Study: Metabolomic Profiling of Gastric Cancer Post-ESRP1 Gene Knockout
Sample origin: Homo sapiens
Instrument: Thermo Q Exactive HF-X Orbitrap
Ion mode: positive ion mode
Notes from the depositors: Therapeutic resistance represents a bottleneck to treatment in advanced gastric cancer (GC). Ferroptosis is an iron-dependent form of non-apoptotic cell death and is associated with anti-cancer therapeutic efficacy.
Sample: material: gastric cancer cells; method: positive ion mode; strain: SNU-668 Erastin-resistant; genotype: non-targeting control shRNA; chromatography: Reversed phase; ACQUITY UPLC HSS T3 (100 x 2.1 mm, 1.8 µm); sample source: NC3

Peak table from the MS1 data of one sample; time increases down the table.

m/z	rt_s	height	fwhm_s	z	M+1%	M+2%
173.0782	385	2.4e6	16	-	-	-
357.2672	385	2.2e6	7	-	-	-
570.4564	385	2.2e6	3	-	-	-
614.4816	385	2.2e6	2	-	-	-
526.4303	385	2.1e6	3	-	-	-
336.3252	385	1.9e6	4	-	-	-
424.2815	385	1.8e6	4	-	-	-
273.1667	385	1.7e6	17	-	-	-
472.4351	385	1.6e6	4	-	-	-
223.1537	385	1.6e6	18	-	-	-
810.5948	385	1.4e6	8	-	-	-
352.3201	385	1.4e6	2	-	-	-
462.2974	385	1.3e6	2	-	-	-
249.1569	385	1.2e6	5	-	-	-
658.5086	385	1.2e6	3	-	-	-
442.3208	385	1.1e6	8	-	-	-
98.9191	385	1.1e6	16	-	-	-
463.3381	385	1.0e6	2	-	-	-
454.2917	385	5.2e6	3	-	-	-
535.5181	385	2.2e6	3	-	-	-
282.3637	385	1.3e6	4	-	-	-
105.0425	385	1.3e6	2	-	-	-
191.1209	385	1.1e6	5	-	-	-
237.2209	386	1.0e7	3	1	27	-
219.2104	386	7.2e6	5	-	-	-
407.2758	386	4.9e6	3	-	-	-
385.2924	386	3.7e6	3	-	-	-
507.4870	386	2.0e6	3	-	-	-
499.3594	386	1.5e6	11	-	-	-
482.4031	386	1.2e6	3	-	-	-
319.1511	386	2.6e6	9	-	-	-
200.1642	386	1.8e6	6	-	-	-
518.2634	386	1.3e6	3	-	-	-
533.5030	387	1.3e7	2	1	47	-
339.2888	387	8.7e6	7	1	24	-
484.4714	387	2.5e6	5	-	-	-
443.3334	387	1.8e6	2	-	-	-
781.5550	387	1.8e6	11	-	-	-
140.1149	387	1.6e6	4	-	-	-
90.0553	387	1.4e6	39	-	-	-
502.2897	387	8.2e6	4	-	-	-
262.2524	387	5.7e6	5	-	-	-
203.1792	387	5.4e6	4	-	-	-
788.6083	387	4.8e6	10	-	-	-
167.1429	387	4.8e6	6	-	-	-
79.0547	387	4.8e6	6	-	-	-
557.5027	387	4.2e6	3	-	-	-
380.1876	387	2.8e6	3	-	-	-
524.2969	387	2.7e6	6	-	-	-
117.0700	387	2.4e6	5	-	-	-
106.0653	387	2.3e6	3	-	-	-
246.1389	387	1.5e6	16	-	-	-
175.1479	387	1.4e7	4	1	15	-
161.1323	387	1.3e7	4	1	16	-
196.1693	387	1.2e7	5	1	16	-
149.1323	387	1.1e7	4	-	-	-
238.2162	387	1.1e7	4	-	-	-
189.1636	387	1.1e7	4	-	-	-
107.0857	387	1.1e7	4	-	-	-
93.0702	387	8.9e6	4	-	-	-
165.1635	387	8.5e6	4	-	-	-
182.1538	387	8.1e6	4	-	-	-
179.1792	387	7.4e6	4	-	-	-
100.0759	387	7.2e6	5	-	-	-
184.0730	387	7.0e6	7	-	-	-
193.1585	387	6.8e6	4	-	-	-
479.3331	387	6.3e6	7	1	22	-
181.1583	387	6.1e6	4	-	-	-
221.1895	387	4.4e6	3	-	-	-
221.2261	387	3.7e6	3	-	-	-
140.1068	387	2.9e6	4	-	-	-
429.3834	387	2.9e6	8	-	-	-
809.5844	387	2.7e6	6	-	-	-
148.1200	387	2.1e6	5	-	-	-
131.0855	387	2.1e6	7	-	-	-
227.2059	387	1.7e6	6	-	-	-
123.0805	387	1.5e6	4	-	-	-
182.1902	387	1.4e6	2	-	-	-
370.1590	387	1.3e6	2	-	-	-
70.3157	387	1.3e6	3	-	-	-
136.1201	387	1.3e6	4	-	-	-
121.1012	388	1.3e7	12	1	13	-
147.1167	388	1.0e7	4	-	-	-
302.2446	388	7.8e6	3	-	-	-
207.1740	388	7.7e6	4	-	-	-
70.0648	388	6.5e6	5	-	-	-
165.1272	388	6.0e6	3	-	-	-
153.1272	388	5.6e6	3	-	-	-
137.0960	388	4.9e6	3	-	-	-
154.1225	388	4.8e6	4	-	-	-
151.1116	388	4.6e6	5	-	-	-
151.1479	388	4.5e6	5	-	-	-
83.0496	388	3.0e6	6	-	-	-
477.3181	388	2.9e6	8	-	-	-
190.1670	388	2.8e6	2	-	-	-
490.3730	388	2.1e6	4	-	-	-
196.2059	388	2.1e6	3	-	-	-
419.2769	388	2.0e6	4	-	-	-
706.6327	388	1.6e6	5	-	-	-
472.3638	388	1.6e6	5	-	-	-
824.5534	388	1.4e6	7	-	-	-
163.1479	388	1.3e7	4	-	-	-
133.1011	388	1.3e7	4	-	-	-
123.1169	388	1.1e7	5	-	-	-
83.0860	388	8.0e6	25	-	-	-
179.1428	388	6.7e6	4	-	-	-
137.1324	388	6.1e6	4	-	-	-
95.0495	388	5.9e6	3	-	-	-
168.1381	388	5.6e6	4	-	-	-
70.0660	388	3.8e6	5	-	-	-
338.3409	389	3.6e6	18	-	-	-
86.0968	389	2.9e6	5	-	-	-
241.2214	389	2.7e6	6	-	-	-
98.9845	389	1.7e6	9	-	-	-
157.1223	389	1.7e6	3	-	-	-
399.3073	389	1.6e6	4	-	-	-
342.2992	389	5.1e6	2	-	-	-
534.2943	389	4.5e6	3	-	-	-
476.2531	389	3.9e6	3	-	-	-
385.1777	389	2.5e6	6	-	-	-
122.1257	389	2.1e6	7	-	-	-
163.0724	390	1.3e7	3	-	-	-
518.3207	390	1.0e7	4	1	26	-
369.2601	390	1.0e7	3	-	-	-
460.2794	390	9.0e6	3	1	30	-
383.2755	390	7.8e6	3	-	-	-
251.1610	390	6.3e6	3	-	-	-
179.1038	390	4.9e6	3	-	-	-
295.1871	390	3.4e6	3	-	-	-
193.1194	390	2.9e6	2	-	-	-
285.2975	390	2.3e6	3	-	-	-
80.0830	390	1.1e6	4	-	-	-
464.3125	390	1.4e7	3	1	27	-
339.2370	390	8.7e6	33	1	23	-
512.5025	390	6.0e6	3	-	-	-
560.3103	390	5.8e6	6	1	37	-
415.3088	390	5.5e6	20	-	-	-
413.2652	390	2.5e6	7	-	-	-
459.3072	390	2.5e6	2	-	-	-
173.0782	390	2.2e6	3	-	-	-
806.5676	390	2.2e6	6	-	-	-
319.1508	390	2.0e6	3	-	-	-
282.2215	391	1.2e7	2	1	18	-
675.5422	391	1.1e7	4	1	49	-
300.2893	391	3.9e6	2	-	-	-
486.2944	391	3.2e6	2	-	-	-
718.5717	391	3.1e6	8	-	-	-
398.2823	391	3.0e6	14	-	-	-
326.3050	391	3.0e6	2	-	-	-
393.2966	391	3.0e6	4	-	-	-
439.3408	391	2.6e6	6	-	-	-
697.5231	391	2.5e6	2	-	-	-
114.0735	391	2.3e6	3	-	-	-
783.5673	391	2.1e6	2	-	-	-
359.2032	391	2.0e6	3	-	-	-
798.5383	391	1.8e6	7	-	-	-
404.2061	391	1.7e6	2	-	-	-
535.5185	391	1.3e7	2	-	-	-
297.2894	391	1.1e7	2	-	-	-
103.1251	391	1.5e6	3	-	-	-
228.1955	392	9.5e6	6	-	-	-
316.3204	392	3.5e6	2	-	-	-
97.0651	392	6.0e6	14	-	-	-
125.0961	392	6.0e6	12	-	-	-
136.0215	392	1.9e6	18	-	-	-
581.3982	393	5.3e6	3	-	-	-
205.1948	393	4.3e6	5	-	-	-
240.2681	393	4.1e6	4	-	-	-
209.1896	393	3.9e6	4	-	-	-
195.1742	393	3.3e6	5	-	-	-
331.1450	393	2.0e6	12	-	-	-
70.5687	393	1.0e7	6	-	-	-
177.1635	393	7.1e6	5	-	-	-
70.5699	393	6.8e6	5	-	-	-
111.0806	393	6.7e6	5	-	-	-
299.3050	393	5.2e6	6	-	-	-
575.0363	393	4.5e6	2	-	-	-
281.0306	393	4.1e6	2	-	-	-
701.5576	393	3.8e6	8	-	-	-
303.0570	393	3.1e6	13	-	-	-
111.1170	393	2.4e6	6	-	-	-
135.1167	394	1.4e7	5	-	-	-
704.5214	394	8.6e6	7	-	-	-
408.3076	394	3.8e6	4	-	-	-
223.2051	394	3.0e6	6	-	-	-
198.2214	394	2.9e6	4	-	-	-
70.8196	394	2.6e6	5	-	-	-
70.8205	394	2.1e6	5	-	-	-
744.5522	394	1.8e6	4	-	-	-
482.3228	394	9.0e6	3	-	-	-
80.1617	394	1.7e6	11	-	-	-
264.2684	394	3.9e6	6	-	-	-
86.0604	394	2.9e6	7	-	-	-
83.0489	394	1.7e6	4	-	-	-
282.2497	395	6.7e6	6	-	-	-
191.1792	395	5.6e6	5	-	-	-
480.3433	395	5.5e6	2	-	-	-
481.3486	395	4.7e6	4	-	-	-
705.5241	395	4.2e6	6	-	-	-
84.0666	395	2.5e6	5	-	-	-
